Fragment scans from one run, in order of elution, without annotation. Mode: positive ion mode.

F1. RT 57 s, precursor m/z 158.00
78.998/14
97.008/48
98.976/5
102.092/4
106.992/29
111.968/4
116.986/7
125.003/100
134.997/6
139.018/3

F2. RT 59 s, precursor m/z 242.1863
69.071/4
84.081/20
85.040/10
86.097/16
96.081/3
112.076/7
113.035/4
113.108/11
129.102/5
141.102/15
152.143/5
169.097/3
197.165/10
225.160/92
242.186/100

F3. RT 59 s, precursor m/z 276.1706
70.066/5
84.081/23
86.097/7
91.055/36
112.076/6
113.035/3
120.081/25
129.102/6
130.065/5
132.102/3
175.087/12
186.128/5
203.081/4
231.150/10
259.144/81
276.171/100

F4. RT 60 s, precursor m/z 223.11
73.048/22
91.058/18
120.081/33
166.086/20
169.035/4
177.102/9
191.001/4
207.032/18
209.012/100

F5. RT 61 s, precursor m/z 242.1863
69.071/3
84.081/20
85.040/8
86.097/15
112.076/7
113.035/4
113.108/13
129.103/4
141.102/15
152.143/6
169.097/3
197.165/10
225.160/85
242.186/100

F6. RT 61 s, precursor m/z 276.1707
70.066/4
84.081/23
91.055/37
112.076/6
113.035/4
120.081/25
129.103/7
130.065/5
175.087/11
186.128/5
203.082/4
231.149/11
259.144/87
276.171/100

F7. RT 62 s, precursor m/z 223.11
73.048/22
91.058/19
120.081/84
166.086/47
169.034/5
177.102/17
191.001/4
192.980/5
207.032/20
209.012/100

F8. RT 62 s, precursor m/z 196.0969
67.055/3
70.066/9
85.029/15
95.050/6
116.966/3
123.081/9
130.982/9
138.055/9
139.039/6
149.962/3
151.075/28
154.086/11
171.013/6
172.993/3
178.086/4
179.070/90
196.097/100

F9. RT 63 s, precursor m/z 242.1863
69.071/3
84.081/22
85.040/8
86.097/14
112.076/7
113.035/4
113.108/14
129.102/5
141.102/13
152.144/4
169.097/3
197.165/10
225.160/88
242.186/100

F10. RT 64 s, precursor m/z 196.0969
70.066/8
85.029/15
95.050/6
123.081/7
130.982/3
138.055/8
139.039/5
151.075/23
154.086/12
178.087/5
179.070/89
196.097/100

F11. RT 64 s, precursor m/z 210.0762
91.055/40
93.071/6
95.050/5
103.055/4
116.967/5
119.050/27
121.065/72
123.044/13
136.076/100
147.044/6
158.977/9
164.071/80
165.055/28
182.081/6

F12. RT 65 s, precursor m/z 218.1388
86.097/100
132.102/14
218.138/16

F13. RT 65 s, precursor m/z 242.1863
69.071/3
70.066/3
84.081/22
85.040/8
86.097/16
112.076/8
113.035/3
113.108/12
129.103/4
141.102/16
152.143/5
169.097/3
197.165/10
225.160/91
242.186/100

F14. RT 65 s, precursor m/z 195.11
70.066/50
98.061/27
139.018/2
195.113/100

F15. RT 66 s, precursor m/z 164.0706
90.948/4
91.055/72
93.071/11
103.055/8
118.065/3
119.049/38
121.065/100
136.076/60
146.060/5
164.070/13

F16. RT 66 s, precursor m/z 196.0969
70.066/10
85.029/14
95.050/5
123.081/8
130.982/3
137.060/3
138.055/8
139.039/4
151.075/22
154.086/12
178.086/5
179.070/88
196.097/100

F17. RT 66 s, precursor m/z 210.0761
91.055/42
93.071/6
95.050/6
103.054/4
119.049/27
121.065/75
123.044/15
136.076/100
147.044/6
158.977/4
164.071/76
165.055/30
182.081/7

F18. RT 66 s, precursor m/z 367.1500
70.066/10
85.029/12
112.051/19
118.065/19
130.065/18
132.081/9
144.081/19
146.060/34
156.081/25
168.081/11
183.092/6
188.071/40
202.086/6
229.097/67
258.113/12
276.123/17
296.098/11
301.119/11
331.128/23
332.113/23
349.140/100
367.150/37

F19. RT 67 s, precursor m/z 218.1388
86.097/100
132.102/14
218.139/14

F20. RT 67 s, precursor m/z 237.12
55.935/4
65.995/3
70.066/5
72.081/4
84.081/4
86.097/3
120.081/71
121.008/11
139.018/25
166.086/100
167.049/9
175.123/5
191.118/7
213.923/15
237.123/15

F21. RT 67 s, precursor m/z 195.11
70.066/47
98.061/24
195.113/100

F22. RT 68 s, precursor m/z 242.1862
69.071/5
70.066/6
84.081/25
85.040/9
86.097/18
112.076/7
113.035/6
113.108/16
129.102/7
141.102/16
152.143/6
169.097/3
197.165/12
225.160/92
242.186/100

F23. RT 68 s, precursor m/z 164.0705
55.935/3
90.948/5
91.055/68
93.070/12
95.050/4
103.055/9
119.049/38
121.065/100
136.076/58
146.060/5
164.071/12

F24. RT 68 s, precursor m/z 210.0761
91.055/37
93.070/6
95.050/5
103.055/4
119.049/26
121.065/72
123.044/13
136.076/100
147.044/7
158.977/5
164.071/78
164.107/3
165.055/30
182.081/7

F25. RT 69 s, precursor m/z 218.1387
86.097/100
132.102/15
218.139/15

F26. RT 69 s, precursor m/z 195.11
70.066/46
98.061/20
136.047/2
139.018/2
195.113/100

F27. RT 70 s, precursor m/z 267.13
56.050/12
58.066/4
72.938/3
74.061/100
84.045/3
113.964/22
120.081/42
131.974/11
166.086/55
221.129/10
244.028/3
249.123/6

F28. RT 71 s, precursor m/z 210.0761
91.055/38
93.071/7
95.050/5
103.055/3
116.966/5
119.049/24
121.065/72
123.044/14
124.076/6
136.076/100
144.961/3
147.044/6
158.977/12
164.071/73
164.107/20
165.055/29
182.081/6
192.102/22

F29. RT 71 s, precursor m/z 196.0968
55.935/3
70.066/14
71.069/3
85.029/16
91.055/5
95.050/7
116.966/3
123.081/8
130.982/12
137.060/18
138.055/9
139.039/5
149.961/4
151.075/22
154.086/15
171.013/7
172.993/4
178.086/5
179.070/83
196.097/100

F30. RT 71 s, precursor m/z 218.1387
86.097/100
132.102/14
218.139/16

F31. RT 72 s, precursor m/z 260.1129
67.055/15
69.034/8
71.050/7
86.097/10
95.050/11
113.060/57
115.039/4
128.071/10
130.050/100
132.102/5
148.060/22
189.124/4
242.102/9
260.113/11

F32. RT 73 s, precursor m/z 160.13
55.935/4
56.943/5
72.938/8
86.097/100
90.948/8
100.076/4
113.964/22
131.974/12
160.133/13

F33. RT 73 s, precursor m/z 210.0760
65.882/5
91.055/42
93.070/7
95.050/5
103.054/4
116.967/10
119.049/26
121.065/75
123.044/14
124.076/5
136.076/100
144.961/4
146.096/4
147.044/6
150.091/5
158.977/16
164.071/78
164.107/22
165.055/29
182.081/5
187.008/3
192.102/24

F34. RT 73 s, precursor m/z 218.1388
86.097/100
132.102/15
218.138/15

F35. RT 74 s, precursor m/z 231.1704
72.082/12
86.097/100
118.087/4
185.165/4
231.170/10

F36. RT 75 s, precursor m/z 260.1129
67.055/14
69.034/6
71.050/8
85.065/3
86.097/12
95.050/12
113.060/59
128.071/9
129.066/3
130.050/100
132.102/8
148.060/21
189.123/9
242.102/8
260.113/11

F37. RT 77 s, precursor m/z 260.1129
67.055/14
69.034/8
71.050/8
85.065/3
86.097/10
95.050/14
113.060/59
115.039/3
128.071/10
130.050/100
132.102/7
148.060/21
189.123/7
242.103/8
260.113/12

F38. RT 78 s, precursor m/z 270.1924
60.056/2
70.066/4
71.050/2
85.040/2
86.097/6
98.061/15
110.060/2
113.108/2
138.128/4
141.102/2
166.122/4
182.165/1
183.149/14
210.160/1
211.144/38
253.166/9
270.192/100

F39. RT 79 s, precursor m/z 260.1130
67.055/14
69.034/7
70.066/4
71.050/8
86.097/10
95.050/13
113.060/54
115.039/3
128.071/10
129.066/3
130.050/100
132.102/7
148.060/21
189.123/5
242.103/7
260.113/12

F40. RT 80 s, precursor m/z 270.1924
60.056/2
70.066/5
71.050/1
85.040/2
86.097/5
98.061/16
110.060/2
113.108/3
138.128/4
141.102/3
166.122/3
182.165/1
183.149/15
210.160/1
211.144/34
253.166/8
270.192/100

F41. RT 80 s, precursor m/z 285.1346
70.066/5
72.081/6
81.046/3
82.053/8
83.061/7
84.081/2
86.097/2
93.045/3
95.061/3
110.072/51
120.081/18
130.065/2
166.061/9
212.118/11
257.140/9
268.108/4
268.979/2
285.135/100

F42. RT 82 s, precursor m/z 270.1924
60.057/2
70.066/8
71.050/1
84.081/1
85.040/2
86.097/8
98.060/19
110.060/3
112.087/2
113.108/4
138.128/4
141.102/4
157.108/2
166.123/4
169.076/2
182.166/1
183.149/18
210.161/1
211.144/39
242.197/2
253.166/8
270.192/100

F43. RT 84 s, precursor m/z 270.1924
60.056/2
70.066/9
72.081/2
84.081/2
86.097/9
98.061/17
110.060/2
112.087/2
113.108/2
138.128/3
141.102/3
157.109/4
166.122/4
183.149/16
211.144/39
242.198/4
253.166/8
270.192/100

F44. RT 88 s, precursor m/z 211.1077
69.071/10
70.066/6
73.040/5
84.081/3
85.040/34
86.097/7
96.081/8
113.035/13
113.108/23
141.102/100
169.097/17
211.108/49

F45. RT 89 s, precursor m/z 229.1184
69.071/8
70.066/26
84.081/4
85.040/21
86.097/65
96.081/6
113.035/9
113.108/13
116.071/100
141.102/49
169.097/11
201.123/3
211.108/83
229.120/6

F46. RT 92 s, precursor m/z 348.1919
70.066/3
72.081/22
86.097/4
110.072/2
218.105/12
233.093/5
277.118/59
348.192/100

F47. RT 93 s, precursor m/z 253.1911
58.066/2
67.055/3
70.066/6
72.081/2
81.071/13
84.081/7
86.097/2
91.055/2
95.086/2
114.055/3
116.071/1
120.081/2
123.117/38
129.102/2
134.096/2
136.076/3
152.107/2
162.091/2
180.102/26
253.191/100

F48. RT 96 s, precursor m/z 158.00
78.998/14
97.008/48
106.992/29
125.003/100
139.018/4

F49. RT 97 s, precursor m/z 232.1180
56.050/7
57.071/4
67.055/20
71.050/9
85.065/6
87.045/17
95.050/21
102.055/71
113.060/97
120.066/100
232.118/6

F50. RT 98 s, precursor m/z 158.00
78.998/14
97.008/50
106.992/28
125.003/100
139.018/4

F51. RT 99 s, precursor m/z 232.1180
56.050/6
57.071/4
67.055/20
71.050/9
85.065/5
87.045/16
95.050/20
102.055/66
113.060/92
120.066/100
232.118/6

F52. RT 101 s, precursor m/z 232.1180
56.050/7
57.071/4
65.915/3
67.055/21
70.066/6
71.050/9
72.082/6
85.065/5
86.097/5
87.045/19
95.050/20
102.055/73
113.060/95
118.086/3
120.066/100
128.071/4
232.117/7

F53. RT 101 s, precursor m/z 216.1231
57.071/4
67.055/19
71.050/34
84.081/3
85.065/5
86.061/94
86.097/6
95.050/17
104.071/46
113.060/100
128.071/6
198.112/9
216.123/32

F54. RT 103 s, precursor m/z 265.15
55.055/5
72.081/100
120.081/16
166.086/14

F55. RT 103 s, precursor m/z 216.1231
57.071/4
67.055/17
69.034/3
71.050/32
85.065/5
86.061/98
95.050/16
104.071/50
113.060/100
128.071/5
198.112/7
216.123/29

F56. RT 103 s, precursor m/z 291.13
70.066/78
72.081/4
86.097/6
110.071/2
206.011/2
258.100/8
273.123/51
291.134/100

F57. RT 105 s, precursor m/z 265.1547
55.055/8
72.081/100
120.081/14
166.086/15
265.155/8

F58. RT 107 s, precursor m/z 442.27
70.066/100
72.082/19
84.081/5
86.097/13
157.098/3
183.149/28
211.144/29
213.161/5
215.140/4
232.130/5
442.267/68

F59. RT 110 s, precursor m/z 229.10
70.066/11
84.081/3
86.097/5
116.071/2
142.065/3
183.092/81
188.070/3
229.097/100

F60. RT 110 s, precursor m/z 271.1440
70.066/5
86.097/3
130.065/7
154.065/13
155.073/6
167.073/14
167.086/6
168.080/4
172.099/4
180.081/4
181.089/3
184.076/3
193.088/3
194.096/43
196.112/5
207.068/25
212.107/14
222.091/37
240.102/87
271.144/100

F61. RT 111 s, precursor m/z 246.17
69.071/15
86.097/100
115.076/9
132.102/96
246.169/8

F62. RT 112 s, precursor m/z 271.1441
70.066/5
130.065/7
154.065/12
155.073/6
167.073/12
167.086/6
168.080/5
172.100/4
181.088/3
194.096/43
196.112/6
207.068/25
212.107/16
222.091/40
240.102/94
271.144/100

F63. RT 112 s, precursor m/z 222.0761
91.055/31
105.034/91
118.065/87
119.049/20
130.065/16
136.076/100
148.076/5
158.060/8
160.076/6
162.055/16
176.071/30
204.065/58
222.074/11

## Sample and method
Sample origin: Penicillium commune
Acquired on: Q Exactive Plus
Preparation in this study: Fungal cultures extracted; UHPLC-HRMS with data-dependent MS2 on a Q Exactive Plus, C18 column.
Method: UHPLC-HRMS ddMS2 C18 Q Exactive Plus
Project: environmental fungi dataset 01
MassIVE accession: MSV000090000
